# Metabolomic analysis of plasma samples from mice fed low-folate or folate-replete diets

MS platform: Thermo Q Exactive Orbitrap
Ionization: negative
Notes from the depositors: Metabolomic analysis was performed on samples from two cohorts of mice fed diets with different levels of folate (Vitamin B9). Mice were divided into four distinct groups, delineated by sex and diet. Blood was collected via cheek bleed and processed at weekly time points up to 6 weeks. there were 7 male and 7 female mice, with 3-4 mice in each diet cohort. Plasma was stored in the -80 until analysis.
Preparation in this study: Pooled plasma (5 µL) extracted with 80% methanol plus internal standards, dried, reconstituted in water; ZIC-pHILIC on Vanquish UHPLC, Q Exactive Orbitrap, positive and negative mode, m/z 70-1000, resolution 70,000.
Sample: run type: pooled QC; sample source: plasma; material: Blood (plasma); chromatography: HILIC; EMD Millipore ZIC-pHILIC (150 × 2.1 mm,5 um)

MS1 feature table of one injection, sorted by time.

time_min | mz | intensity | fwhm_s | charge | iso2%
9.13 | 148.992 | 1.3e5 | 25 | - | -
9.13 | 516.963 | 7.4e4 | 14 | 1 | -
9.13 | 156.067 | 6.8e4 | 43 | - | -
9.13 | 201.039 | 4.7e4 | 15 | - | -
9.13 | 382.990 | 3.9e4 | 43 | - | -
9.13 | 260.058 | 3.7e4 | 32 | - | -
9.13 | 498.952 | 3.5e4 | 12 | - | -
9.13 | 199.062 | 3.1e4 | 106 | - | -
9.13 | 269.088 | 2.9e4 | 14 | - | -
9.13 | 247.064 | 2.7e4 | 14 | - | -
9.13 | 549.057 | 2.7e4 | 20 | - | -
9.13 | 118.041 | 2.6e4 | 139 | - | -
9.13 | 214.073 | 2.3e4 | 14 | - | -
9.13 | 245.104 | 2.1e4 | 21 | - | -
9.15 | 417.190 | 1.1e5 | 20 | 1 | -
9.15 | 149.046 | 1.0e5 | 18 | - | -
9.15 | 437.989 | 8.9e4 | 13 | - | -
9.15 | 401.077 | 7.3e4 | 15 | - | -
9.15 | 83.014 | 5.4e4 | 17 | - | -
9.15 | 284.031 | 5.3e4 | 18 | - | -
9.15 | 420.975 | 4.4e4 | 17 | - | -
9.15 | 254.104 | 3.5e4 | 38 | - | -
9.15 | 381.102 | 2.9e4 | 20 | - | -
9.15 | 285.135 | 2.5e4 | 41 | - | -
9.15 | 183.028 | 2.2e4 | 12 | - | -
9.15 | 127.021 | 2.2e4 | 12 | - | -
9.15 | 196.098 | 2.1e4 | 9 | - | -
9.15 | 160.062 | 1.7e4 | 9 | - | -
9.15 | 326.995 | 1.7e4 | 5 | - | -
9.17 | 205.053 | 8.9e4 | 34 | - | -
9.17 | 187.062 | 7.5e4 | 91 | - | -
9.17 | 302.136 | 6.7e4 | 11 | - | -
9.17 | 390.145 | 6.1e4 | 33 | - | -
9.17 | 265.020 | 5.8e4 | 25 | - | -
9.17 | 444.087 | 5.6e4 | 12 | - | -
9.17 | 278.982 | 5.3e4 | 17 | - | -
9.17 | 261.060 | 4.9e4 | 13 | - | -
9.17 | 523.061 | 4.3e4 | 13 | - | -
9.17 | 120.997 | 4.2e4 | 33 | - | -
9.17 | 440.983 | 4.0e4 | 14 | - | -
9.17 | 72.993 | 3.7e4 | 28 | - | -
9.17 | 172.993 | 3.4e4 | 32 | - | -
9.17 | 467.065 | 3.1e4 | 12 | - | -
9.17 | 594.941 | 2.7e4 | 7 | - | -
9.17 | 127.002 | 2.5e4 | 20 | - | -
9.17 | 166.023 | 2.4e4 | 37 | - | -
9.17 | 269.104 | 2.3e4 | 31 | - | -
9.17 | 343.051 | 2.2e4 | 7 | - | -
9.17 | 174.078 | 2.0e4 | 9 | - | -
9.17 | 227.104 | 1.6e4 | 8 | - | -
9.17 | 126.989 | 1.5e4 | 7 | - | -
9.18 | 141.017 | 1.2e5 | 32 | - | -
9.18 | 473.240 | 1.1e5 | 21 | 1 | -
9.18 | 265.148 | 9.6e4 | 24 | - | -
9.18 | 439.986 | 8.7e4 | 14 | - | -
9.18 | 159.067 | 5.7e4 | 82 | - | -
9.18 | 99.009 | 5.3e4 | 11 | - | -
9.18 | 358.957 | 4.7e4 | 15 | - | -
9.18 | 244.119 | 3.6e4 | 22 | - | -
9.18 | 311.170 | 3.6e4 | 22 | - | -
9.18 | 194.119 | 3.3e4 | 33 | - | -
9.18 | 300.113 | 3.3e4 | 20 | - | -
9.18 | 471.080 | 3.2e4 | 15 | - | -
9.18 | 385.117 | 3.1e4 | 26 | - | -
9.18 | 279.164 | 3.0e4 | 31 | - | -
9.18 | 386.183 | 2.9e4 | 31 | - | -
9.18 | 139.077 | 2.6e4 | 17 | - | -
9.18 | 418.173 | 2.6e4 | 26 | - | -
9.18 | 225.077 | 2.5e4 | 11 | - | -
9.18 | 139.002 | 2.3e4 | 11 | - | -
9.18 | 127.015 | 1.9e4 | 9 | - | -
9.18 | 414.877 | 1.8e4 | 7 | - | -
9.20 | 221.013 | 8.8e4 | 31 | - | -
9.20 | 181.029 | 8.0e4 | 15 | - | -
9.20 | 215.057 | 7.3e4 | 81 | - | -
9.20 | 221.155 | 6.2e4 | 33 | - | -
9.20 | 217.072 | 4.7e4 | 77 | - | -
9.20 | 317.001 | 4.5e4 | 27 | - | -
9.20 | 97.030 | 4.3e4 | 18 | - | -
9.20 | 179.002 | 3.9e4 | 18 | - | -
9.20 | 167.054 | 2.8e4 | 7 | - | -
9.20 | 172.062 | 2.8e4 | 41 | - | -
9.20 | 396.168 | 2.6e4 | 40 | - | -
9.20 | 149.061 | 2.4e4 | 41 | - | -
9.20 | 299.991 | 2.2e4 | 8 | - | -
9.20 | 146.962 | 2.0e4 | 7 | - | -
9.20 | 93.019 | 1.9e4 | 8 | - | -
9.20 | 105.056 | 1.9e4 | 9 | - | -
9.22 | 173.046 | 1.2e5 | 82 | - | -
9.22 | 214.833 | 8.0e4 | 113 | - | -
9.22 | 145.055 | 7.1e4 | 12 | - | -
9.22 | 367.083 | 6.1e4 | 11 | - | -
9.22 | 385.093 | 5.3e4 | 8 | - | -
9.22 | 187.109 | 3.9e4 | 12 | - | -
9.22 | 403.103 | 2.9e4 | 11 | - | -
9.22 | 224.093 | 2.7e4 | 64 | - | -
9.22 | 102.028 | 2.6e4 | 20 | - | -
9.22 | 281.979 | 2.5e4 | 9 | - | -
9.22 | 219.088 | 2.3e4 | 20 | - | -
9.24 | 125.036 | 8.2e4 | 19 | - | -
